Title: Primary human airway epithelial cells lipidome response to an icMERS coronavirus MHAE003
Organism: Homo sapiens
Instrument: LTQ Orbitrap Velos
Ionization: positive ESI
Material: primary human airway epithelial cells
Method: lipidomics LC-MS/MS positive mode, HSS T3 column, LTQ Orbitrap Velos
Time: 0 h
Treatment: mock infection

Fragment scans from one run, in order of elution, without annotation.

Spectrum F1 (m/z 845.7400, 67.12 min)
Mass	relative abundance
828.9730	285
827.9550	3254
827.3247	918
787.8419	309
704.8696	1395
660.7209	5381
659.7518	625
589.5449	458
185.0644	412
184.0510	10000

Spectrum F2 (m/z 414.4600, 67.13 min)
Mass	relative abundance
414.4574	10000
369.4283	322
302.3323	2519
301.3290	8257
300.3256	2823
286.3374	615
285.3338	2672
284.3259	2767
283.3189	5967
282.3152	2242

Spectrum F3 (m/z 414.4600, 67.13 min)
Mass	relative abundance
369.4834	834
302.3448	1237
301.3591	9751
300.3922	4009
286.3971	314
285.3658	4165
284.3541	7168
283.3638	10000
282.3728	3220

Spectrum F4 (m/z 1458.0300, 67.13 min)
Mass	relative abundance
1347.4690	5293
1152.2211	4346
1136.4619	3186
883.8467	4929
881.7816	10000
880.6870	6089
854.7460	4539
843.9387	4656
835.5885	2854
717.5159	3721

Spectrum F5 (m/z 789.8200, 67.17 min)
Mass	relative abundance
772.8180	2754
771.9313	10000
770.9951	2632
733.7949	1110
604.6910	4814
603.8083	883
553.7972	2489
364.3105	1346
185.0299	928
184.0827	6377

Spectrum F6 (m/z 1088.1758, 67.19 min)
Mass	relative abundance
564.6061	836
550.5908	10000
538.5908	9976
532.5807	567
524.5757	776
520.5796	500
300.3251	259
296.3305	1647
294.3146	853
282.3149	729

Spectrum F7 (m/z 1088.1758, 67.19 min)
Mass	relative abundance
1070.1511	209
564.6840	1028
551.3800	432
550.6741	10000
539.4028	408
538.6746	9360
524.6744	1102

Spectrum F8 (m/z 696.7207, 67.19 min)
Mass	relative abundance
696.7241	6191
679.7168	2532
469.4805	7729
468.4774	10000
455.4647	6582
454.4617	9863
409.4594	3374
408.4560	5679
353.3969	2172
352.3935	4021

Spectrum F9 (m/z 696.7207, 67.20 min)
Mass	relative abundance
679.8227	9565
678.8672	10000
641.6140	4175
566.7147	1125
552.7057	1304
469.5649	2800
468.5656	6704
455.5247	2788
454.5349	6963
355.4395	1371

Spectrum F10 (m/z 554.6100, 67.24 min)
Mass	relative abundance
536.9974	539
535.9344	10000

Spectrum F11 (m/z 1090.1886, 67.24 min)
Mass	relative abundance
553.6102	6040
552.6069	9365
539.5945	5913
538.5912	10000
534.5966	557
520.5801	521
300.3259	376
297.3340	987
296.3307	3440
282.3155	1212

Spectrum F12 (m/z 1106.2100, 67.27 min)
Mass	relative abundance
554.6136	4824
553.6103	10000
552.6071	4954
297.3343	255
296.3306	344

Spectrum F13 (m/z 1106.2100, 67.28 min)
Mass	relative abundance
554.6492	5312
553.7147	10000
552.7992	5391

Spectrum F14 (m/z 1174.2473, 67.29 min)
Mass	relative abundance
622.6929	2603
552.6071	10000
353.9943	528
323.3302	8643
296.3312	1851
295.3064	480
267.2679	9951
244.0961	559
161.8634	463
95.0854	509

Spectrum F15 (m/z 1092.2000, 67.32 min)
Mass	relative abundance
554.6138	5068
553.6104	10000
552.6071	4802
540.5980	4573
539.5948	9565
538.5914	5078
297.3346	426
296.3304	557

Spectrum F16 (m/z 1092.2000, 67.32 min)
Mass	relative abundance
554.7018	4438
553.7201	9976
552.7449	6118
540.6941	3884
539.7142	10000
538.7255	5532

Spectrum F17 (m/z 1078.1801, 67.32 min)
Mass	relative abundance
554.6136	5117
553.6103	10000
552.6071	4714
539.5966	264
526.5826	4509
525.5795	9961
524.5757	5107
297.3342	363
296.3309	490
268.2988	211

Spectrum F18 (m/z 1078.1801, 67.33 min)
Mass	relative abundance
554.7000	4932
553.7087	10000
552.7145	5493
539.7771	271
526.6708	4055
525.6838	9238
524.6941	5688

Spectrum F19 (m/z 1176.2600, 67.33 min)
Mass	relative abundance
625.5372	409
624.7721	7495
623.7899	10000
622.7931	4785
554.8080	804
553.7032	1586
552.6990	2032

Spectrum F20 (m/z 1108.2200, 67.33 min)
Mass	relative abundance
556.6176	1477
555.6166	7231
554.6131	10000
553.6099	7329
552.6072	1531
536.6032	542
535.6002	368
298.3374	1116
297.3340	1908
296.3302	1285

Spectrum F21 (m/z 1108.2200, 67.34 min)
Mass	relative abundance
556.6924	1757
555.7050	6509
554.7321	10000
553.7544	6592
552.7949	1791

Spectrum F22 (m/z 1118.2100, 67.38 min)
Mass	relative abundance
1086.1791	908
567.7301	240
566.6932	8979
565.7473	3000
564.6996	1234
554.7322	1356
553.7585	2734
552.6976	10000

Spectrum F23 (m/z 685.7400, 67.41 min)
Mass	relative abundance
554.6142	10000
553.6107	3823
552.6072	561
133.1417	621
132.1382	1860

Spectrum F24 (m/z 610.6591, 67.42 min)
Mass	relative abundance
592.6417	1483
355.0701	10000
326.3415	1772
299.0614	3174
298.3111	2180
285.0095	3922
281.0519	1414
239.0951	1891
221.0845	2610
149.0450	1959

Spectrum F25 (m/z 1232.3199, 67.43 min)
Mass	relative abundance
1010.2131	454
680.7278	10000
662.7157	854
617.1510	387
604.9023	468
552.6079	5957
406.9499	357
368.3830	470
352.3955	788
296.3307	1329

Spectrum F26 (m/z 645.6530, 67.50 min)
Mass	relative abundance
627.7801	10000
609.6972	1138
561.7121	1141
519.6071	987
505.5879	1072
491.5997	909
477.5398	1216
463.5499	1001
449.5254	883
435.5222	931

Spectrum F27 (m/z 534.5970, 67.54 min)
Mass	relative abundance
296.5216	10000

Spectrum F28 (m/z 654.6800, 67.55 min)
Mass	relative abundance
637.7097	988
636.7986	8266
635.8609	2820
622.7805	1131
619.7300	1284
608.6866	1708
601.8704	1485
598.7484	1602
357.4342	10000
191.1778	1848

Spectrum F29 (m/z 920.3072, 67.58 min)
Mass	relative abundance
369.1216	1238
355.0699	1726
299.0616	5830
295.1030	3250
281.0510	3142
239.0948	6787
225.0428	9756
221.0843	10000
167.0554	2581
149.0448	6079

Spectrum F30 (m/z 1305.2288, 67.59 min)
Mass	relative abundance
1288.3582	6206
1125.3883	4119
1075.0941	3816
992.4561	5142
927.2135	3738
792.6188	4021
768.9520	4099
719.6877	5020
644.9075	4907
552.7677	10000

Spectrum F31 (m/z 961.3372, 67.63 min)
Mass	relative abundance
945.0425	4653
943.9652	10000
942.9786	2228
926.9994	2007
925.8523	5312
911.1162	753
903.0344	762
900.8647	649
881.7507	721
880.0312	781

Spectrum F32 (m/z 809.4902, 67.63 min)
Mass	relative abundance
792.2701	3167
790.9526	599
753.7087	703
750.7627	330
749.6780	314
435.4651	10000
417.4831	4641
340.0148	1691

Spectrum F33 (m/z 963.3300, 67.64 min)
Mass	relative abundance
946.8507	1836
946.0059	10000
945.0249	4072
929.0284	1172
927.9573	3066
911.9949	1304
899.9243	1771
881.9277	1194
617.7997	1494
552.8135	2659

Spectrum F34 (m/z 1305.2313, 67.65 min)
Mass	relative abundance
1287.2180	10000
1193.2429	3230
1190.0941	3044
1171.2062	2925
1118.1812	2834
753.9207	7988
753.0035	6182
714.8364	2913
616.8606	3503
552.8118	9834

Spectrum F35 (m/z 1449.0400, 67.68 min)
Mass	relative abundance
896.0400	3577
876.6913	2986
875.5282	2693
874.7111	3394
873.6671	10000
855.5449	2971
849.7244	6875
827.6403	4326
821.4197	3420
594.5002	3813

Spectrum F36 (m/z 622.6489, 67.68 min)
Mass	relative abundance
622.6410	5898
604.6392	7573
366.3737	617
326.3782	3420
323.3309	8623
310.3106	832
295.2998	516
270.3156	2106
267.2684	10000
97.1013	697

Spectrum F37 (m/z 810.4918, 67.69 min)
Mass	relative abundance
794.7157	3691
794.0411	5918
792.8958	2559
437.4760	8936
436.5007	6689
435.4861	10000
419.5062	4072
418.4459	2656
417.4743	6133
342.0904	1875

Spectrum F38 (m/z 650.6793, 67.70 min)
Mass	relative abundance
633.7722	2575
632.8211	10000
621.8035	503
614.7430	507
604.7762	507
594.6356	1213
590.7170	489
323.3950	7817
295.3409	7550
267.2929	520

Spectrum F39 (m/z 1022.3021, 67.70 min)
Mass	relative abundance
1006.1871	3181
1005.1798	10000
964.9989	2573
910.8970	6938
782.7778	3142
740.7090	2379
615.7500	3379
587.7206	2700
561.5852	6782
462.4813	2837

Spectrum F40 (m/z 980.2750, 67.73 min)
Mass	relative abundance
415.0368	3982
359.0284	10000
355.0696	8770
341.0176	4033
299.0617	9219
281.0512	5303
239.0952	4048
225.0430	5723
221.0842	6523
149.0448	6221

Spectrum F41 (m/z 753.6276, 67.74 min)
Mass	relative abundance
753.6308	1061
697.5682	4702
641.5059	10000
585.4438	894

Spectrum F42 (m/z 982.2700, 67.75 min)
Mass	relative abundance
361.0261	4221
360.0286	4216
359.0283	7666
355.0698	6172
299.0617	10000
281.0511	6294
239.0948	5747
225.0428	6162
221.0842	6865
149.0449	9883

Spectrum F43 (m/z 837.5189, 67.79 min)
Mass	relative abundance
819.9219	7627
818.9707	2751
794.8875	1113
781.7728	10000
781.0548	939
779.8002	858
778.7290	7085
777.7860	1198
725.8137	1177
552.8231	1836

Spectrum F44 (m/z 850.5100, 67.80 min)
Mass	relative abundance
833.8684	2164
832.9635	9644
831.9694	6145
815.8239	1595
794.7539	8771
793.8115	3096
751.6505	2018
738.7726	2242
576.6138	10000
550.7056	5136

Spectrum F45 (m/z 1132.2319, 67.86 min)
Mass	relative abundance
940.8928	260
580.6387	10000
579.6268	549
578.6254	360
554.6116	374
553.6120	615
552.6078	6963
527.4113	337
300.3258	1364
296.3316	657

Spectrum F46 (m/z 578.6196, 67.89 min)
Mass	relative abundance
561.6813	594
560.6918	2549
559.6630	1112
340.3794	5846
312.3554	10000
284.3139	9166
265.2584	574
256.2910	4318

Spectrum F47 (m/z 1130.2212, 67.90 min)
Mass	relative abundance
941.7153	674
579.6266	10000
578.6225	8936
553.6097	7607
552.6078	7090
501.3856	732
489.8997	771
270.0930	648
207.8686	657
166.9375	698

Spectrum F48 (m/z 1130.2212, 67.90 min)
Mass	relative abundance
1113.1722	572
579.7383	9868
578.7103	10000
572.5986	244
554.6381	554
553.6913	6865
552.6782	7617
544.5001	228
528.5508	348
501.4627	267

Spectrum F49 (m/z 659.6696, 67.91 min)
Mass	relative abundance
641.8013	10000
623.8059	1052
603.7006	1036
601.7696	839
519.5639	786
449.5212	853
393.4403	785
365.3766	979
351.3653	805
323.3355	809

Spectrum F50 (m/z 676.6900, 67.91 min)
Mass	relative abundance
659.7659	10000
658.8080	7471
657.8223	424
648.9246	782
644.9307	623
641.7711	1154
640.8309	619
620.7116	1266
618.8148	756
602.8021	421

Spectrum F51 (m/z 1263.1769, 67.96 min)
Mass	relative abundance
1245.3374	10000
1231.3757	2224
727.4402	1581
711.7920	2673
710.9165	5791
709.9464	2917
678.6189	3440
676.6107	2017
658.7609	1687
552.7068	4849

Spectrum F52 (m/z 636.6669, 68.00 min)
Mass	relative abundance
619.7554	3929
618.7545	10000
606.8322	790
601.7919	1033
594.8656	579
590.7663	8593
580.7550	845
578.7725	2049
523.7418	910
370.4363	744

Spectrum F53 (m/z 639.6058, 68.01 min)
Mass	relative abundance
622.7494	2880
621.8279	704
243.2226	530
219.0818	791
202.0757	2658
201.0837	10000
174.0395	546
173.0659	3058
157.9970	649
145.0330	659

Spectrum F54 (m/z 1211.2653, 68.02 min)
Mass	relative abundance
1193.3625	10000
1151.0394	3591
1099.0465	3083
652.6285	2158
650.5443	3880
649.7275	2518
626.5778	2203
625.7957	2327
624.5269	6635
623.5773	3664

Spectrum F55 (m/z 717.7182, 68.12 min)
Mass	relative abundance
700.7771	1143
699.8113	9863
698.8762	1604
681.8309	1056
671.8196	1192
662.7511	593
661.7059	10000
660.7401	1672
657.7833	525
576.5238	861

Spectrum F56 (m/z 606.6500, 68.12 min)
Mass	relative abundance
589.7689	1136
588.7448	6920
587.7530	1146
578.7651	564
556.6887	650
548.7023	1680
356.4420	10000
300.3310	8028
284.3218	546
282.3274	517

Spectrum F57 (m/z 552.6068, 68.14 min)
Mass	relative abundance
535.7514	3312
534.7318	10000
296.3888	5771

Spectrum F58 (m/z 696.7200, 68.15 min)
Mass	relative abundance
679.7386	1349
678.8513	8975
677.8929	845
662.8362	1234
440.5119	2786
426.5036	10000
372.4459	984
368.4255	1022
356.4305	1547
354.4267	789

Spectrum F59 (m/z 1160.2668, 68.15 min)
Mass	relative abundance
608.6697	10000
607.6577	241
552.6071	5977
356.3882	329
300.3258	1345
296.3313	596

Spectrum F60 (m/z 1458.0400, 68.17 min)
Mass	relative abundance
1440.8123	10000
1422.4445	6282
1202.2150	4693
1134.5402	4652
1108.3594	4615
897.6844	6843
880.6376	6978
875.8536	7641
853.7052	9967
819.7717	4832

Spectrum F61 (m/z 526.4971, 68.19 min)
Mass	relative abundance
526.4978	10000
511.4699	56

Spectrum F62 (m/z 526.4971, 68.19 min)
Mass	relative abundance
507.6505	10000

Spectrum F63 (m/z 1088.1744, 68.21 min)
Mass	relative abundance
1071.1227	572
1070.1487	1124
1030.1763	448
1028.1941	618
947.9164	519
765.7699	746
552.6557	1012
536.7355	983
502.5168	1732
501.4561	10000

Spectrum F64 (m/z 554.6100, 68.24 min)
Mass	relative abundance
536.8105	1545
535.8411	10000

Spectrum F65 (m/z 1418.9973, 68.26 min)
Mass	relative abundance
1401.3303	10000
1400.5608	8405
1356.4275	3258
1346.8336	3097
1303.3783	2277
1222.7021	2364
871.4905	3131
854.5217	4816
844.6602	4791
815.6864	2817

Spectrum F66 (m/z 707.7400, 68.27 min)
Mass	relative abundance
690.9913	4625
689.8354	10000
688.8414	4614
398.4476	2282

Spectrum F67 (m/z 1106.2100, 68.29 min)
Mass	relative abundance
554.6138	4873
553.6105	10000
552.6069	5010
297.3346	204
296.3304	323

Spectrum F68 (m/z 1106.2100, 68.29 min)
Mass	relative abundance
554.6659	4834
553.7006	10000
552.7206	4917

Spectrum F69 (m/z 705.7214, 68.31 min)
Mass	relative abundance
705.7182	312
688.7358	398
399.4023	1032
398.3994	10000
394.4039	254
352.3932	1212
184.0733	4299
109.1011	280
95.0856	338
90.0550	369

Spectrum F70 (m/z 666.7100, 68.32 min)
Mass	relative abundance
649.7303	6111
648.7841	8434
647.9677	1789
631.7499	10000
630.7741	2017
613.7656	1384
610.5168	1285
605.7623	1218
356.3939	989
203.1382	859

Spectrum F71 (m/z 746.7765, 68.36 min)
Mass	relative abundance
729.8141	743
728.8683	6274
690.8008	374
687.0000	336
646.9448	364
607.7412	474
605.6852	2585
552.7445	10000
445.5286	560
184.0710	1404

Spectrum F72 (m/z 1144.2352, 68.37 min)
Mass	relative abundance
1144.2263	4739
1126.3956	2151
1084.2651	630
592.7783	10000
583.7364	490
582.7338	577
578.7427	3542
566.6646	3916
557.6166	1484
552.7443	3718

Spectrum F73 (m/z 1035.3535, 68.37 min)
Mass	relative abundance
1017.9812	6357
1017.0507	10000
977.1476	2279
974.8816	1969
672.6814	2146
553.7694	4253
552.7401	3012
483.7487	2117
474.4565	4367
473.5025	4103

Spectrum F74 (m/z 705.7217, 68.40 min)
Mass	relative abundance
688.8097	2412
687.8060	10000
686.8513	2045
669.8250	1155
649.5999	666
647.8427	514
645.7823	525
579.6220	397
550.6812	822
184.0945	576

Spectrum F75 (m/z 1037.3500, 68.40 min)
Mass	relative abundance
1020.0994	4512
1019.1774	10000
980.1298	1406
979.2206	2703
976.4030	1477
962.0422	1421
925.0234	2003
906.1698	1254
831.1688	1454
476.5377	3003

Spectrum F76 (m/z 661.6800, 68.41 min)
Mass	relative abundance
644.7444	895
643.8025	10000
642.8983	1413
625.7316	2243
619.8563	398
605.6719	3028
604.7090	625
603.7448	711
601.8135	515
367.3737	339

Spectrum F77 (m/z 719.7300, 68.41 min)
Mass	relative abundance
702.8193	1420
701.8328	6987
700.8591	2524
683.8009	831
663.7153	7627
662.7523	10000
661.8385	1575
660.8862	400
659.7777	999
578.6575	1937

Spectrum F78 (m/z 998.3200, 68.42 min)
Mass	relative abundance
981.0908	3691
980.1266	10000
659.7158	4292
562.6489	3988
371.1584	7537
370.1810	5743
369.1296	5333
297.1087	4735
295.1160	5127
221.0785	4391

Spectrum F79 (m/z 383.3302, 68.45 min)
Mass	relative abundance
366.2896	495
365.3087	10000
327.1863	1082
323.1939	686
257.2879	529
247.2480	1464
239.1555	537
163.1644	1225
157.1233	1394
107.1312	640

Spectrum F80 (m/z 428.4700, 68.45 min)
Mass	relative abundance
428.4734	10000
384.4471	255
358.3949	4304
357.3918	2581
356.3881	282
342.4006	437
341.3947	651
340.3849	5742
339.3813	3506
338.3777	679

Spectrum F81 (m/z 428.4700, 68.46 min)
Mass	relative abundance
421.2801	2157
386.3295	4114
359.2606	10000
324.6633	3936
312.3765	6387
270.3135	5581
257.3248	1973
213.2726	4612
129.1702	1722
115.1439	4485

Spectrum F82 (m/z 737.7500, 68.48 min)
Mass	relative abundance
720.7952	1222
719.8334	5912
718.9231	745
702.8600	1615
702.0718	1420
681.6401	10000
679.7942	1198
674.9066	859
611.6356	591
606.8739	1461

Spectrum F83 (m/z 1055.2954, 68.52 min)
Mass	relative abundance
1039.0728	2681
1038.1602	3701
505.2191	2698
431.1419	3264
430.2269	2739
429.1665	3911
357.1001	4697
356.0756	4551
355.0947	10000
281.0241	5312

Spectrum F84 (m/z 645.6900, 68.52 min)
Mass	relative abundance
628.7657	516
627.7709	10000
626.8483	697
609.7872	900
603.7155	962
589.7697	562
587.6760	1114
561.7166	446
519.6640	535
477.5797	546

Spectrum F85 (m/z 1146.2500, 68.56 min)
Mass	relative abundance
1128.2909	1078
1114.1545	3198
622.7844	760
594.7727	10000
585.8375	552
580.7743	942
579.7482	1065
567.8672	620
566.8557	1226
552.6827	4316

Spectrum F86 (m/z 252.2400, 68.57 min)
Mass	relative abundance
195.1966	960
180.1656	10000
155.1498	396
153.1375	2737
140.1062	2085
138.0864	2137
113.1013	313

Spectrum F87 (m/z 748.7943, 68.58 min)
Mass	relative abundance
731.8483	3498
730.8871	10000
730.0515	1524
712.8356	646
705.6346	613
703.7892	597
690.8201	3151
688.9381	607
607.6305	934
554.8062	1007

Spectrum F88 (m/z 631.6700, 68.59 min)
Mass	relative abundance
614.8170	409
613.7573	10000
599.7191	656
595.7609	517
575.8076	402
573.6955	819
547.6317	562
519.5817	485
193.2139	467
151.1217	708

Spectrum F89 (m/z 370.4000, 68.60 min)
Mass	relative abundance
353.1265	1827
352.3957	10000
329.0207	1302
295.1086	293
282.1693	241
244.1970	261
194.9987	491

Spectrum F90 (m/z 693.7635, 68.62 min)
Mass	relative abundance
676.7696	5031
675.8360	10000
674.9873	2133
657.7935	1068
623.7842	1113
592.7267	1158
273.2531	3921
231.1575	2957
203.0670	1016
189.1458	839

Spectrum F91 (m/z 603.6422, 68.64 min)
Mass	relative abundance
586.6241	2109
585.7076	10000
584.8663	1750
561.6407	795
545.5793	3273
529.5664	1505
321.3109	1502
265.2218	5902
247.1812	1348
151.0535	801

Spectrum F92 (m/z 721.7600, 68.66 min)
Mass	relative abundance
704.8145	4264
703.8455	10000
702.8931	5638
685.7722	1287
665.8033	1316
664.7531	1867
663.7869	1307
662.8475	3923
596.4514	1074
595.4224	4235

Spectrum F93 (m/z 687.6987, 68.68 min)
Mass	relative abundance
669.7954	10000
668.8820	1365
651.8499	1051
631.7645	817
629.7554	1386
627.7538	1738
571.5896	912
555.7247	898
477.4657	638
319.2546	1067

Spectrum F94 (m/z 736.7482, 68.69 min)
Mass	relative abundance
719.8086	5506
718.8860	10000
717.8463	1359
701.7482	4408
700.7764	2255
678.8373	846
676.8751	894
673.8335	4803
356.4102	935
337.3208	737

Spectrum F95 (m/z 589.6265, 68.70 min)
Mass	relative abundance
572.6614	1691
571.6691	10000
570.8622	700
553.6634	755
531.5621	746
505.5181	696
407.4705	597
307.3117	550
193.2111	646
151.1348	868

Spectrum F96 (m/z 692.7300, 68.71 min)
Mass	relative abundance
675.7637	3525
674.8381	10000
673.8437	1233
662.8582	736
657.7396	651
656.8067	613
646.7946	1448
634.7582	1055
632.7330	586
424.4644	794

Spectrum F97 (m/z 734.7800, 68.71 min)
Mass	relative abundance
734.7762	4785
716.7710	294
185.0769	276
184.0732	10000
123.1164	236
111.1167	209
97.1009	207

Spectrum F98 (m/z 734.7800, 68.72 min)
Mass	relative abundance
717.8223	8719
716.8641	10000
715.9066	3673
699.8323	1302
689.8213	1090
678.7028	936
677.7191	1044
676.8070	1407
674.7987	747
184.0530	3601

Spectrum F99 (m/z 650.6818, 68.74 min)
Mass	relative abundance
633.8239	1334
632.8267	5394
615.8470	520
592.7951	1572
538.7513	404
394.4760	795
351.4176	907
328.3959	1398
323.3492	10000
295.3066	7343

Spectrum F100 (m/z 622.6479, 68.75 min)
Mass	relative abundance
622.6428	10000
604.6354	786
592.6400	1437
356.3885	844
338.3781	441
323.3307	7251
300.3259	2333
300.2903	437
282.3156	501
267.2682	7720
